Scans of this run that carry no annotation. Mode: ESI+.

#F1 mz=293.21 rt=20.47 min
mz,intensity
275.1382,100
247.1734,25
276.1094,15
219.1035,12
257.0737,11
220.0529,10
263.2188,8
251.1303,7
265.1661,7
249.0772,6
203.2392,5
229.1359,5
154.9066,3
248.0865,3
137.0100,3
236.8542,3
235.2363,3

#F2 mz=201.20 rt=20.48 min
mz,intensity
158.9943,100
182.9517,88
172.9603,34
71.9878,34
159.9743,32
84.8914,31
144.9870,29
157.0067,18
131.0134,16
154.9737,16
129.0122,15
86.1028,13
71.0346,10
141.0124,9
184.1964,8
165.1846,8
74.0417,8
156.0548,7
169.1328,7
130.0692,7
160.9817,6
187.1153,6
74.9258,6
126.8447,6
144.0973,5
117.0396,4
118.9880,4
113.9986,4

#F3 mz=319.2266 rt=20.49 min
mz,intensity
301.1542,100
273.1748,32
283.2105,14
235.1794,10
255.1853,6
261.1738,5
291.1715,5
259.1901,4
289.1160,4
263.1804,3
277.0901,3

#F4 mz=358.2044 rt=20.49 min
mz,intensity
312.1436,100
340.1129,71
232.0889,10
341.1761,6
322.1075,5
339.2205,4
313.1729,4
215.1112,4

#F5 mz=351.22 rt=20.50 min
mz,intensity
333.1232,100
315.1212,19
305.0961,12
277.1555,7
220.9634,6
291.2461,6
332.1737,6
323.0952,5
303.1751,4
334.2060,4
287.1985,4
319.1019,4
307.3431,3
309.1935,3

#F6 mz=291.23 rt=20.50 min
mz,intensity
273.1177,100
255.1376,22
245.0652,19
263.0792,10
231.0839,8
274.0732,7
233.0902,6
249.0146,6
259.1171,5
229.2286,4
261.1497,4
175.0685,4
246.2569,4
199.2258,4
213.0433,4
248.0834,4
227.0850,4
221.1188,3
235.1438,3

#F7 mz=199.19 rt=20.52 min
mz,intensity
181.0501,100
157.0122,28
171.2030,20
182.0644,19
98.0148,18
122.0184,16
97.0381,14
153.1208,13
143.1666,13
83.9265,12
82.9634,11
184.1097,11
141.9922,9
136.1166,9
100.0883,8
158.0636,8
93.9816,8
95.0907,7
86.0016,6
81.9694,6
167.0118,6
111.0981,6
95.9639,6
163.1410,6
80.0137,5
109.0626,5
69.0424,5
80.9139,5

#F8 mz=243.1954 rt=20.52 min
mz,intensity
225.0688,100
201.0083,14
226.0465,8
196.9722,8
215.0575,6
187.0557,5
159.0651,4
213.1176,4
207.0866,4
228.9579,4
198.1989,3
182.9816,3

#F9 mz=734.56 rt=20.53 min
mz,intensity
716.1475,100
716.7225,50
704.6893,20
689.2938,20
572.5025,20
697.8610,19
699.0255,17
566.1697,15
471.9839,13
473.3999,13
662.2095,12
574.2161,10
547.6381,9
515.2015,9
644.9857,9
446.6665,9
486.2552,9
406.1179,9
654.4838,9
690.5966,9
325.3454,9
642.5940,8
714.3404,8
586.0389,7
680.1975,7
525.1196,7
606.2875,6
658.7367,6

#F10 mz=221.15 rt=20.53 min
mz,intensity
161.1224,100
203.0384,50
175.0882,20
179.0083,19
193.0500,14
185.0779,10
132.9774,9
177.1446,8
163.0409,7
145.0106,6
147.0737,5
165.0994,5
204.1185,5
108.9514,4
121.1613,3
159.0797,3

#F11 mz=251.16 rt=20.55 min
mz,intensity
182.0695,100
233.0868,21
181.0078,10
205.1189,5
191.0860,4

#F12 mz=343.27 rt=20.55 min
mz,intensity
325.1921,100
307.1591,12
240.2069,11
297.0952,7
299.1859,4
326.0454,4
262.2197,3
269.1396,3
283.3017,3

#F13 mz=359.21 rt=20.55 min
mz,intensity
341.1493,100
312.1062,63
313.2127,45
340.0977,31
342.0432,17
314.2972,13
323.2768,10
299.1284,9
232.0911,7
359.2066,6
300.9910,6
297.2103,5
287.2460,5
329.2702,4
316.3077,4
232.9314,4
227.1633,4
286.1608,4
294.3082,3
315.0487,3
277.0830,3
245.0858,3
251.1916,3
331.1861,3
256.1174,3

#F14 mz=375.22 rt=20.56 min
mz,intensity
357.1051,100
339.0318,23
329.0365,16
356.1204,14
331.0301,9
270.1145,8
358.1002,7
315.3072,7
248.0414,7
203.1065,6
369.2515,6
311.2879,6
292.8711,6
347.1096,5
297.2637,5
265.0858,5
313.2924,4
328.2303,4
235.2316,4
290.0369,4
334.1266,4
345.2913,4
330.2350,4
317.1667,4
359.2932,4
343.2438,4
124.8415,3
303.9070,3

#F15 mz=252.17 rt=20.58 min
mz,intensity
181.9695,100
183.0363,59
234.1159,21
181.0720,11
206.2095,4

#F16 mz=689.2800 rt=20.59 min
mz,intensity
671.3322,100
653.1194,25
670.2549,24
645.3679,21
499.1419,17
515.2944,13
624.8917,11
657.2656,9
627.1201,9
472.1518,9
559.8031,8
481.1588,8
589.1726,8
419.1329,7
644.0820,7
658.1330,7
569.2589,7
316.0097,5
580.0140,5
390.1969,5
386.3968,5
672.4470,5
578.3964,5
617.1580,5
537.3632,5
536.3207,5
599.2504,4
411.2894,4

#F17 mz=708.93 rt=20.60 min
mz,intensity
691.3095,100
673.3275,36
645.2865,24
636.8032,22
563.1561,22
629.1426,19
672.0076,17
664.6121,17
665.2809,15
314.1545,13
678.3052,13
689.8361,11
419.0888,10
678.9519,10
441.4114,10
483.2512,9
663.0824,9
581.4042,8
556.2865,8
531.3229,8
396.9529,8
313.3687,7
470.0397,7
671.1661,6
692.5895,6
527.2492,6
359.2024,5
611.0526,5

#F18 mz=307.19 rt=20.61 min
mz,intensity
289.0912,100
271.1739,20
261.0787,14
288.2198,11
290.1631,8
247.0656,7
275.1291,7
243.2511,6
235.1369,6
233.0869,6
245.1012,5
276.9321,5
262.9823,5
279.2572,5
264.1751,4
249.1517,4
250.7885,4
229.1100,4
262.2005,3
223.0691,3
260.1135,3
166.1681,3
177.0633,3

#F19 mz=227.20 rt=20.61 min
mz,intensity
191.1411,100
209.0391,38
199.0792,8
180.9724,7
127.0737,6
98.8606,5
168.0727,5
135.1646,5
184.9808,5
109.1176,4
209.9790,4
170.9184,4
158.9718,4
94.9172,4
149.1678,3
153.0073,3

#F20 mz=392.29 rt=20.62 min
mz,intensity
374.0726,100
375.0995,42
148.9488,20
149.9175,16
346.8823,14
346.1355,12
278.8729,12
348.2021,10
321.2562,9
317.2260,9
356.3611,9
328.3793,8
314.2684,7
279.8614,6
265.9113,6
244.2860,6
377.8945,6
167.0751,5
329.1248,5
332.1045,5
344.0468,5
334.2487,4
330.2298,3
253.9962,3
254.9660,3

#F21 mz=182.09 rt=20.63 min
mz,intensity
167.0015,100
153.0041,12
154.0054,11
139.0387,10
122.0152,9
163.9737,7
150.0137,5
140.0356,4

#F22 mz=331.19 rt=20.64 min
mz,intensity
313.1374,100
285.1737,24
303.2102,19
295.1890,17
267.2273,10
270.9953,7
314.1402,6
163.1983,5
251.1727,5
253.1263,4
289.1566,4
273.2299,4
238.8421,3
301.0566,3
277.0959,3
287.2431,3
204.1028,3

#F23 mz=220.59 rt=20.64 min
mz,intensity
202.0976,100
203.0369,62
161.0250,44
179.1235,26
175.0208,25
178.0050,19
177.0879,13
160.0544,12
164.8919,7
132.9389,7
176.0516,6
206.2092,6
198.1086,6
162.1563,6
189.1219,5
146.9886,5
149.9583,4
163.1391,4
164.0512,4
144.9548,4
205.0766,4
191.0416,4
134.9749,4
151.1831,3
187.8835,3
137.8684,3

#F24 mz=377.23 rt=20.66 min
mz,intensity
359.1310,100
341.2237,20
358.1716,19
360.2165,15
331.0220,14
332.0440,12
317.2686,11
333.2040,7
313.1343,6
299.1330,6
347.2647,6
315.1253,6
323.0404,5
348.3824,4
329.1951,4
334.2912,4
251.0318,4
319.1374,4
345.9972,4
285.1682,3
256.2149,3
312.1992,3
330.1764,3
318.2009,3

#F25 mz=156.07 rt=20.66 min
mz,intensity
137.9581,100
114.0008,88
109.9536,43
128.0064,14
96.0231,5
72.9877,5
126.1067,4
85.9808,3
59.9880,3

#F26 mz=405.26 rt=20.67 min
mz,intensity
387.0863,100
359.2412,20
369.2044,17
387.9963,16
341.1717,12
361.3215,9
373.1738,8
351.1305,7
323.1577,7
277.0244,6
363.2580,5
375.3208,5
375.9636,5
259.2440,5
265.1874,5
370.3886,4
377.1866,4
329.0692,4
315.2173,4
345.0983,3
347.0843,3
287.1092,3

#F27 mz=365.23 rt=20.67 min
mz,intensity
347.0807,100
329.0542,14
346.3270,14
319.2184,13
348.0815,12
305.1873,7
337.1545,6
320.2062,5
321.1223,4
293.0884,4
335.1076,4
283.1593,4
299.1394,4
273.0739,4
355.8304,3
261.1625,3
286.8144,3
223.0424,3

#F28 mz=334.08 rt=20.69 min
mz,intensity
334.0827,100
316.1916,10
315.1923,7
289.0947,3
288.1034,2
317.1782,1
290.1166,1
273.0707,1
305.9850,1
287.1814,1
271.1286,1
270.2062,1
272.1952,1
246.2235,1
298.2178,1
276.1912,1
166.0729,1
302.0417,1
261.1862,1
161.1178,1
294.8864,1
241.1954,1
234.2224,1
192.9311,1
297.2939,1
179.0466,1

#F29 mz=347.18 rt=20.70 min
mz,intensity
329.0528,100
300.9990,16
303.1434,11
311.2814,8
287.0454,8
330.2335,6
249.1813,5
283.1796,4
193.0332,4
317.0013,4
221.1478,4
273.0312,4
275.0322,4
319.0808,3
320.0444,3
277.0043,3
269.1223,3

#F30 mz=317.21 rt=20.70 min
mz,intensity
299.1205,100
281.1210,14
271.2544,12
189.1756,7
257.1560,6
273.2327,6
289.2024,6
275.2385,6
300.1501,4
255.2143,4
205.0843,4
261.0554,4
197.0224,4
272.0961,3
219.0521,3
253.2027,3
243.2523,3

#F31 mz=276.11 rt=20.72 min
mz,intensity
258.0654,100
230.1342,35
248.0454,16
232.0576,16
259.0419,12
216.1420,12
257.0678,11
204.2131,11
233.0746,9
218.2583,8
202.1248,7
234.0761,7
261.1334,7
217.1959,7
193.9947,6
185.9704,6
244.0814,5
231.0149,5
192.1006,5
220.1163,5
267.9447,5
226.2080,4
163.1490,4
174.9862,4
190.1717,4
246.0111,4
245.0402,4
196.0537,4

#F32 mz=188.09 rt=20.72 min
mz,intensity
169.9419,100
126.0526,39
142.1348,29
146.0756,15
128.0485,14
110.9882,8
129.1421,7
146.8964,7
159.9905,7
144.9948,6
156.0092,6
119.9876,5
158.0392,5
109.9941,4
173.1832,4
83.9583,4
114.0522,4
124.0525,3

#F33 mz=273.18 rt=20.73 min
mz,intensity
255.1407,100
227.1018,29
231.2176,19
135.1301,19
245.0342,14
213.0911,14
214.9875,11
228.0107,10
237.1300,8
159.1631,7
197.1045,6
191.0300,6
199.0255,6
217.0510,6
201.0636,6
214.0830,5
255.9723,5
171.0698,5
241.0949,5
174.1059,5
163.1777,4
210.9158,4
149.0107,3
205.0093,3
181.0237,3
229.0133,3

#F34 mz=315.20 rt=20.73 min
mz,intensity
297.1100,100
269.1982,22
279.1980,15
240.9781,15
255.2038,11
251.1373,11
298.1405,10
258.9857,10
271.1153,9
283.1595,7
273.3116,7
287.1596,7
228.9515,4
285.1894,4
213.2599,4
212.1206,4
187.1304,4
231.1402,4
233.2339,3
288.2475,3
198.9638,3
145.1009,3

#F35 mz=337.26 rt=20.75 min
mz,intensity
319.0971,100
301.1758,14
320.1068,11
277.0077,8
293.1862,8
291.1904,7
309.0359,7
307.0924,6
175.1402,5
295.2476,5
273.1209,5
265.0974,5
281.1823,4
296.1871,4
283.2368,4
305.1468,4

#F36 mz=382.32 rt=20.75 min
mz,intensity
364.2123,100
174.9634,33
336.3578,31
365.2071,27
337.2933,24
338.1155,14
354.3245,12
300.0311,9
191.9387,9
285.2752,8
319.1987,8
334.1441,8
346.0087,8
350.3600,7
323.0648,7
322.1830,7
287.0945,5
352.1176,5
335.2127,4
282.1111,4
226.0169,4
293.2228,4
318.1536,4
333.2619,4
154.9079,4
339.3250,3
351.0162,3
367.3665,3

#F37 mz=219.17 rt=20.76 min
mz,intensity
203.1286,100
201.0706,20
191.1685,8
173.0734,7
177.0191,6
187.1193,5
161.1650,4
202.0925,4
175.0733,4

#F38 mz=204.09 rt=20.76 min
mz,intensity
185.9998,100
125.9902,62
167.9603,39
138.0275,13
175.9657,6
186.9853,5
162.1230,4
144.0709,4
84.0350,3
148.0779,3

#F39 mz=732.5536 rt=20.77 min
mz,intensity
714.2508,100
715.2299,35
708.2072,25
670.2723,23
713.6760,22
650.3877,21
309.0528,20
461.1357,20
634.9534,18
718.4797,14
478.3991,14
686.6024,14
684.1879,12
558.2202,12
465.4786,11
548.9116,10
696.1595,9
259.0594,9
495.9772,8
587.3740,8
607.4181,8
605.2838,7
677.8300,6
609.0344,6
502.9584,5
669.2027,5
657.2133,4
445.2912,4

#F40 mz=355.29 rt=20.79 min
mz,intensity
174.8876,100
337.1241,98
102.9432,56
176.0087,35
337.9952,24
104.0050,17
313.0916,13
295.1111,12
310.1894,10
327.1489,10
309.0091,9
291.2234,8
311.2156,7
319.2124,7
320.1829,6
324.9581,5
314.3228,4
271.1751,4

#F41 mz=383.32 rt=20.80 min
mz,intensity
365.1461,100
347.1997,15
175.0144,12
339.3157,11
337.0617,11
323.0812,8
341.3376,6
329.2463,6
355.0818,6
366.3247,5
293.1008,5
320.3366,5
337.9966,5
301.0776,5
173.0433,4
297.3609,4
263.0543,4
317.1311,4
241.0837,4
335.1511,4
304.8845,3
284.2327,3

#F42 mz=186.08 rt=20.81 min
mz,intensity
168.0391,100
143.9332,43
125.9841,28
116.0036,21
138.0197,12
126.9105,10
158.1454,10
59.8888,8
140.1770,8
141.8719,7
169.0821,6
88.0728,6
156.0578,4
128.9823,3
97.8705,3

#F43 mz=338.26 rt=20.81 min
mz,intensity
320.1685,100
321.2746,25
292.2106,23
293.1444,16
302.2355,13
278.2174,10
294.2889,10
306.2150,8
233.2690,7
303.3412,6
324.3961,5
296.2411,5
311.2895,5
310.1778,4
274.1615,4
256.3172,4
236.0923,4
278.9381,4
175.8783,4
254.1190,4
316.1362,4
329.3134,3
231.2641,3

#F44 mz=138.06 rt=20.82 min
mz,intensity
95.8776,100
96.9341,49
109.8442,29
119.9570,17
120.9916,11
82.1127,9
111.0253,7
55.9109,5
95.1211,4
58.0244,3

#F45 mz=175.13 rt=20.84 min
mz,intensity
134.0546,100
156.9729,60
146.9954,40
133.0443,38
103.0736,19
119.1364,15
91.0566,13
114.8861,13
157.9459,12
96.9140,11
160.1955,9
112.9166,8
126.9377,8
135.0723,8
95.0294,7
130.0587,7
146.1664,6
114.0064,6
122.0206,5
106.0799,4
83.0449,4
105.0328,3

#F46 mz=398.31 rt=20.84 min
mz,intensity
380.1468,100
337.0687,46
381.2174,29
335.0250,21
352.1505,19
353.1563,17
362.3737,16
354.1114,11
368.1027,10
256.2372,9
231.2332,8
338.1639,6
212.8294,6
351.1178,5
280.2770,5
241.9355,5
296.1569,4
304.3281,4
310.1497,4
183.8699,4
335.9680,4
339.2584,4
363.1371,4
157.0857,4
334.1374,3
301.2451,3
339.8839,3
191.1728,3

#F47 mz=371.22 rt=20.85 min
mz,intensity
353.1010,100
325.1848,35
335.2169,31
352.2680,23
354.2240,18
203.0771,18
339.1206,18
315.0672,17
341.0593,17
269.2497,17
259.0715,16
180.1147,15
228.9684,13
257.1853,13
285.0624,12
244.1761,12
191.1266,11
309.2468,11
219.0632,10
246.1604,10
327.2236,9
343.0561,9
356.1863,8
217.1132,7
311.1212,7
230.9991,7
271.0910,7
163.1730,7

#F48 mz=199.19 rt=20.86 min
mz,intensity
180.9840,100
171.0087,23
157.1073,23
181.8936,22
82.9746,16
97.9652,15
97.0468,13
139.0085,10
163.1547,10
95.0314,9
111.0156,8
153.0666,8
86.8941,7
94.1250,7
120.8775,7
68.9871,7
80.9719,6
167.0875,6
81.9742,6
71.0904,6
140.0918,5
107.9207,5
78.9182,4
157.8522,4
84.1118,4
128.1165,4
183.7957,4
115.0714,4

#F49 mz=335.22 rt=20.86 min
mz,intensity
317.0381,100
289.1954,17
299.1053,15
307.1382,12
291.2787,6
275.1757,5
305.1185,4
271.1448,4
293.2549,4
207.1423,3
278.9930,3
290.2814,3

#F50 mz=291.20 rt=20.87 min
mz,intensity
273.0211,100
255.1283,23
274.1523,17
245.0968,15
263.1488,15
229.1365,10
247.0177,10
258.9780,8
213.1138,6
217.0932,6
231.1149,6
220.2197,5
246.1315,5
264.1463,5
272.1371,4
218.2178,4
243.2309,4
175.0560,4
260.9841,4
158.9913,4
187.0794,3
249.1413,3
235.1927,3
233.1834,3

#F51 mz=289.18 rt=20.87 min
mz,intensity
271.1591,100
253.0826,15
229.1608,14
191.0533,13
243.1015,13
272.1513,10
231.2029,8
244.0929,8
245.2689,5
247.0635,5
261.2323,5
225.1378,4
164.9185,4
262.1491,4
205.0589,3
230.0030,3
187.1121,3
195.0225,3
173.2184,3

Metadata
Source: Ircinia campana
MS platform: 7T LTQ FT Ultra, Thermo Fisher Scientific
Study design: Dissolved organic matter in reef seawater was profiled to test how sponge metabolism changes its composition. Seawater entering (inhalant) and exiting (exhalent) two Caribbean sponge species was compared with off reef seawater.
Method: reverse phase LC, positive ESI, FT-ICR
Treatment: inhalant reef water
Material: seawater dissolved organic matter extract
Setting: near-shore hard bottom reef
Project: MetaboLights MTBLS281 - GNPS Sponge exhalent seawater contains a unique chemical profile of dissolved organic matter
Tags: Coral reef sea water
Repository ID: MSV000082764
